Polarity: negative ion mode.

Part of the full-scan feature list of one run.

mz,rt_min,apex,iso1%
609.050,28.60,1.3e4,-
609.032,28.60,1.1e4,-
609.304,28.60,8.2e3,-
615.315,28.62,2.8e4,-
603.043,28.62,2.3e4,-
610.188,28.62,1.9e4,-
414.561,28.62,1.5e4,-
1245.764,28.62,1.1e4,-
608.872,28.62,7.6e3,-
615.345,28.65,2.1e4,-
361.572,28.65,2.0e4,-
1423.362,28.65,2.0e4,-
609.076,28.65,1.6e4,-
609.259,28.65,1.2e4,-
609.286,28.65,9.3e3,-
609.358,28.65,7.0e3,-
1217.286,28.67,1.6e4,-
1243.446,28.70,2.5e4,104
708.065,28.70,2.1e4,-
786.115,28.70,1.7e4,-
739.105,28.73,2.4e4,-
898.111,28.73,1.1e4,-
590.146,28.75,9.6e3,-
253.611,28.78,2.5e4,-
882.802,28.78,2.0e4,-
825.805,28.78,1.8e4,-
851.099,28.78,8.5e3,-
792.132,28.78,7.4e3,-
828.813,28.80,2.2e4,66
782.839,28.80,1.8e4,-
881.802,28.80,1.5e4,64
912.882,28.80,1.3e4,-
939.372,28.80,6.0e3,-
162.954,28.80,5.7e3,-
581.152,28.88,1.2e4,59
160.957,28.88,8.2e3,-
667.799,28.88,7.1e3,-
597.183,28.88,5.0e3,-
755.205,28.88,3.7e3,-
218.962,28.91,2.7e4,10
348.102,28.91,2.7e4,18
1146.693,28.91,1.8e4,-
286.950,28.91,9.1e3,-
394.108,28.91,9.0e3,-
416.090,28.91,7.8e3,-
207.060,28.91,6.3e3,-
543.106,28.91,4.8e3,-
568.072,28.95,4.7e3,-
781.787,28.95,3.0e3,-
590.054,28.95,2.8e3,-
722.798,28.98,4.7e3,-
769.830,29.00,1.8e4,75
1332.610,29.00,1.6e4,67
689.807,29.00,6.4e3,-
266.965,29.00,4.0e3,-
529.036,29.03,2.5e3,-
695.306,29.06,1.3e4,-
656.291,29.06,7.6e3,-
668.802,29.06,3.3e3,-
224.555,29.08,1.1e4,-
673.775,29.08,8.9e3,-
737.066,29.08,6.4e3,-
1334.625,29.08,4.9e3,-
149.704,29.08,3.6e3,-
585.084,29.08,3.4e3,-
517.097,29.11,1.9e4,35
765.772,29.11,1.7e4,66
1266.582,29.11,1.2e4,-
1374.550,29.11,4.3e3,-
287.056,29.13,2.5e4,17
1347.578,29.13,1.7e4,127
899.226,29.13,1.6e4,34
687.795,29.13,1.2e4,71
1400.572,29.13,1.0e4,114
485.086,29.13,8.1e3,-
1487.553,29.13,7.8e3,-
1399.573,29.13,7.0e3,-
579.067,29.13,6.8e3,-
712.784,29.13,6.8e3,-
798.219,29.16,1.8e4,36
1382.074,29.16,5.8e3,-
867.294,29.21,6.3e3,-
1379.078,29.21,6.0e3,-
1350.530,29.25,1.4e4,-
417.177,29.25,1.3e4,-
748.288,29.25,9.4e3,-
855.263,29.25,8.4e3,-
1351.514,29.25,8.3e3,-
373.187,29.28,1.0e4,-
590.146,29.30,1.9e4,-
687.289,29.30,1.9e4,-
676.284,29.30,1.7e4,-
865.888,29.30,1.4e4,97
1357.084,29.30,9.1e3,-
913.261,29.32,1.3e4,-
1373.926,29.32,1.2e4,-
1412.593,29.32,1.0e4,-
691.299,29.32,1.0e4,-
853.765,29.32,8.4e3,-
761.767,29.32,8.2e3,-
877.333,29.32,6.8e3,-
1363.594,29.35,1.9e4,104
1344.084,29.35,1.2e4,-
1336.585,29.35,1.2e4,-
800.775,29.35,8.8e3,-
1399.570,29.35,7.9e3,-
801.774,29.37,1.2e4,-
1358.090,29.37,1.1e4,105
1314.725,29.37,9.8e3,63
1417.084,29.37,9.2e3,-
686.787,29.40,2.5e4,-
1373.256,29.40,1.7e4,-
701.810,29.42,2.7e4,-
1385.597,29.42,2.1e4,-
1357.581,29.42,1.7e4,66
1319.607,29.42,1.5e4,-
1398.067,29.42,1.5e4,-
1337.256,29.42,1.3e4,194
698.260,29.42,1.2e4,-
1337.128,29.42,8.6e3,-
1436.073,29.45,2.1e4,-
1445.561,29.45,1.9e4,-
1359.640,29.45,9.2e3,-
1315.766,29.45,6.4e3,198
706.254,29.47,1.5e4,-
1438.068,29.50,1.2e4,-
660.399,29.52,1.4e4,-
1373.581,29.55,1.5e4,-
832.353,29.55,1.5e4,-
708.776,29.55,1.5e4,-
226.601,29.57,1.7e4,-
226.769,29.57,1.2e4,-
1397.570,29.57,8.7e3,-
433.114,29.59,2.6e4,-
471.187,29.59,2.6e4,33
747.785,29.59,1.4e4,80
1358.636,29.59,7.9e3,-
801.275,29.59,7.4e3,-
873.856,29.62,1.4e4,-
601.175,29.62,9.3e3,-
762.764,29.67,1.1e4,-
824.865,29.69,2.3e4,83
1344.579,29.71,2.2e4,-
697.757,29.71,2.1e4,-
693.233,29.71,1.5e4,-
1315.728,29.74,2.7e4,-
1399.556,29.74,2.3e4,-
702.311,29.74,1.6e4,-
1374.254,29.74,1.5e4,-
1467.153,29.78,2.7e4,-
1344.077,29.80,1.9e4,-
1336.610,29.82,2.7e4,-
1351.102,29.82,1.8e4,-
1314.389,29.85,1.9e4,-
328.655,29.85,1.5e4,-
1379.582,29.87,2.6e4,154
696.758,29.87,1.8e4,-
1398.066,29.87,1.3e4,-
691.299,29.87,1.3e4,-
340.401,29.90,1.7e4,-
226.769,29.90,1.3e4,-
1383.091,29.92,2.3e4,-
1450.573,29.92,2.2e4,-
226.602,29.92,1.7e4,-
1092.523,29.95,8.4e3,-
610.151,29.99,5.9e3,-
1152.546,30.03,1.1e4,62
160.957,30.03,7.6e3,-
593.283,30.03,2.8e3,29
597.183,30.06,1.7e4,30
1124.554,30.06,2.7e3,50
713.326,30.09,3.6e3,-
1344.614,30.09,2.5e3,-
665.172,30.09,2.4e3,-
971.307,30.13,9.2e3,51
913.265,30.13,8.7e3,45
677.174,30.13,6.0e3,39
567.209,30.13,2.9e3,-
668.301,30.13,2.8e3,-
835.358,30.13,2.4e3,-
720.783,30.16,5.2e3,70
435.130,30.16,3.5e3,-
266.965,30.16,3.4e3,-
773.772,30.16,2.9e3,77
663.786,30.16,2.7e3,-
1328.583,30.20,2.3e4,61
288.947,30.20,8.3e3,-
483.186,30.20,2.9e3,-
507.282,30.20,2.5e3,-
415.198,30.24,1.9e4,23
664.795,30.24,1.8e4,59
1352.585,30.24,5.8e3,71
698.788,30.24,4.5e3,-
751.778,30.24,3.4e3,-
627.325,30.24,3.3e3,-
723.245,30.24,2.8e3,-
861.213,30.28,1.4e4,47
264.968,30.28,5.3e3,-
1150.535,30.28,3.6e3,59
589.162,30.28,2.9e3,35
1112.555,30.32,2.6e4,54
477.105,30.32,7.7e3,23
1180.545,30.32,4.3e3,50
651.070,30.32,3.4e3,-
653.067,30.32,2.3e3,-
350.161,30.32,2.3e3,-
417.177,30.35,1.2e4,16
373.187,30.35,6.9e3,16
545.093,30.35,3.8e3,36
485.165,30.35,3.5e3,-
462.912,30.35,3.5e3,-
499.087,30.35,2.6e3,-
447.094,30.39,8.2e3,22
830.218,30.39,6.9e3,47
1106.545,30.39,4.2e3,39
595.173,30.39,3.4e3,-
641.175,30.39,3.0e3,-
1158.514,30.39,2.4e3,-
1288.522,30.39,2.2e3,-
1342.513,30.39,2.1e3,64
1220.538,30.42,9.2e3,61
1236.534,30.42,4.2e3,48
1326.514,30.42,3.3e3,62
1142.522,30.42,3.3e3,72
576.279,30.42,2.9e3,34
619.132,30.42,2.4e3,-
903.224,30.46,7.7e3,39
386.125,30.46,4.9e3,-
641.211,30.46,3.9e3,-
757.252,30.46,2.6e3,-
863.394,30.46,2.3e3,-
207.060,30.49,6.1e3,-
395.112,30.49,2.3e3,-
592.162,30.56,2.9e3,-
374.201,30.56,2.7e3,-
499.066,30.56,2.4e3,-
549.163,30.59,1.3e4,25
531.077,30.59,8.4e3,23
577.083,30.62,1.1e4,20
683.060,30.62,7.9e3,34
300.028,30.62,6.6e3,-
231.545,30.62,6.3e3,-
812.201,30.62,4.1e3,32
865.302,30.62,3.1e3,37
492.152,30.62,2.8e3,-
154.364,30.62,2.5e3,-
593.047,30.62,2.2e3,37
1213.681,30.65,3.2e3,-
1336.499,30.65,2.2e3,94
1268.512,30.68,1.6e4,65
1147.699,30.68,1.3e4,-
547.272,30.68,1.2e4,54
1084.514,30.68,1.1e4,54
1048.538,30.68,1.0e4,53
1130.467,30.68,5.2e3,43
364.854,30.68,4.9e3,54
1224.504,30.68,4.8e3,49
1128.465,30.68,4.2e3,53
579.137,30.68,3.3e3,-
1231.527,30.68,3.0e3,-
1138.576,30.68,2.9e3,-
1146.503,30.68,2.5e3,-
1153.510,30.68,2.3e3,68
1179.509,30.68,2.3e3,-
1147.319,30.68,2.2e3,-
718.319,30.71,1.1e4,58
1345.640,30.71,1.0e4,63
219.966,30.71,3.1e3,-
1160.519,30.71,2.9e3,47
1391.645,30.71,2.9e3,63
394.109,30.74,1.1e4,-
197.719,30.74,4.0e3,30
380.129,30.74,3.8e3,-
348.921,30.74,3.7e3,-
461.110,30.74,2.5e3,-
438.932,30.74,2.3e3,-
242.944,30.74,2.2e3,-
286.950,30.82,1.2e4,-
1092.529,30.82,1.1e4,54
593.283,30.82,4.2e3,35
354.937,30.82,3.6e3,-
917.240,30.82,3.1e3,40
484.078,30.82,2.7e3,-
356.935,30.82,2.4e3,-
693.236,30.85,1.2e4,43
416.091,30.85,1.1e4,-
739.243,30.85,1.0e4,38
516.124,30.85,4.0e3,-
1284.593,30.89,9.7e3,54
664.795,30.89,3.2e3,-
725.197,30.89,2.9e3,-
537.102,30.89,2.2e3,-
1296.630,30.93,1.6e4,61
1410.627,30.93,5.9e3,-
1138.533,30.93,5.1e3,54
773.196,30.93,4.5e3,38
1332.604,30.93,2.4e3,-
509.298,30.96,1.4e4,22
577.285,30.96,2.5e3,-
679.785,31.00,4.8e3,84
222.956,31.00,3.4e3,-
1130.464,31.00,3.0e3,-
592.161,31.00,2.7e3,-
1312.589,31.03,1.3e4,66
1268.510,31.03,1.2e4,64
547.273,31.03,9.8e3,51
1084.514,31.03,9.0e3,46
1048.538,31.03,7.1e3,69
1230.520,31.03,5.8e3,53
1148.703,31.03,4.4e3,-
1128.465,31.03,3.5e3,-
1224.505,31.03,3.2e3,-
1135.665,31.03,2.4e3,66
1397.653,31.03,2.4e3,66
1338.497,31.03,2.2e3,-
711.247,31.06,7.7e3,30
595.173,31.06,4.1e3,38
590.055,31.06,4.1e3,-
1214.685,31.06,2.8e3,-
393.214,31.06,2.2e3,-
1152.551,31.10,8.9e3,58
570.070,31.10,3.6e3,28
304.113,31.10,2.6e3,-
662.168,31.10,2.1e3,-
619.133,31.13,1.0e4,31
855.336,31.13,8.4e3,44
162.954,31.13,4.3e3,-
460.914,31.13,3.2e3,-
673.274,31.13,3.0e3,-
417.094,31.13,2.3e3,-
949.470,31.17,2.1e4,43
1078.551,31.17,1.2e4,59
567.174,31.17,5.6e3,32
897.272,31.17,4.3e3,-
840.341,31.20,7.8e3,-
723.247,31.20,5.7e3,-
1178.523,31.23,4.8e3,-
883.110,31.26,2.3e4,-
599.067,31.26,1.0e4,-
587.350,31.26,8.4e3,-
415.198,31.26,5.2e3,-
148.289,31.29,1.6e4,-
330.572,31.32,8.9e3,-
629.109,31.32,5.9e3,-
705.167,31.32,5.6e3,-
677.118,31.32,5.4e3,-
593.192,31.35,2.6e4,46
697.118,31.35,2.3e4,36
839.340,31.35,2.1e4,-
837.104,31.35,2.1e4,-
656.149,31.35,2.0e4,-
593.103,31.35,1.8e4,41
932.211,31.35,1.8e4,84
919.216,31.35,1.4e4,102
213.055,31.35,1.2e4,-
751.175,31.35,1.0e4,-
593.069,31.35,1.0e4,43
296.749,31.35,8.7e3,-
587.297,31.35,7.5e3,-
593.052,31.35,7.1e3,-
593.235,31.35,7.0e3,-
593.277,31.35,6.9e3,-
693.078,31.35,5.5e3,-
314.566,31.35,5.1e3,-
693.279,31.35,4.9e3,-
592.984,31.35,4.8e3,97
1187.421,31.35,4.4e3,-
319.580,31.38,2.4e4,-
148.289,31.38,2.4e4,-
908.223,31.38,2.1e4,125
691.119,31.38,2.1e4,34
1223.292,31.38,1.8e4,61
445.120,31.38,1.7e4,-
1221.311,31.38,1.7e4,117
1298.307,31.38,1.5e4,-
935.723,31.38,1.4e4,-
1010.253,31.38,1.3e4,-
1011.219,31.38,1.3e4,93
406.564,31.38,1.3e4,-
958.224,31.38,1.2e4,-
1065.296,31.38,1.2e4,-
407.563,31.38,8.1e3,-
599.086,31.38,7.5e3,-
791.099,31.38,7.5e3,-
681.170,31.38,6.7e3,-
593.919,31.38,5.8e3,-
588.293,31.38,5.2e3,-
729.129,31.40,2.4e4,32
593.200,31.40,1.9e4,49
1000.222,31.40,1.8e4,139
353.575,31.40,1.6e4,34
445.371,31.40,1.6e4,-
1012.214,31.40,1.6e4,78
1027.278,31.40,1.5e4,-
677.102,31.40,1.3e4,-
593.259,31.40,1.2e4,-
627.146,31.40,1.2e4,-
738.076,31.40,1.2e4,60
587.366,31.40,1.1e4,-
593.077,31.40,1.0e4,-
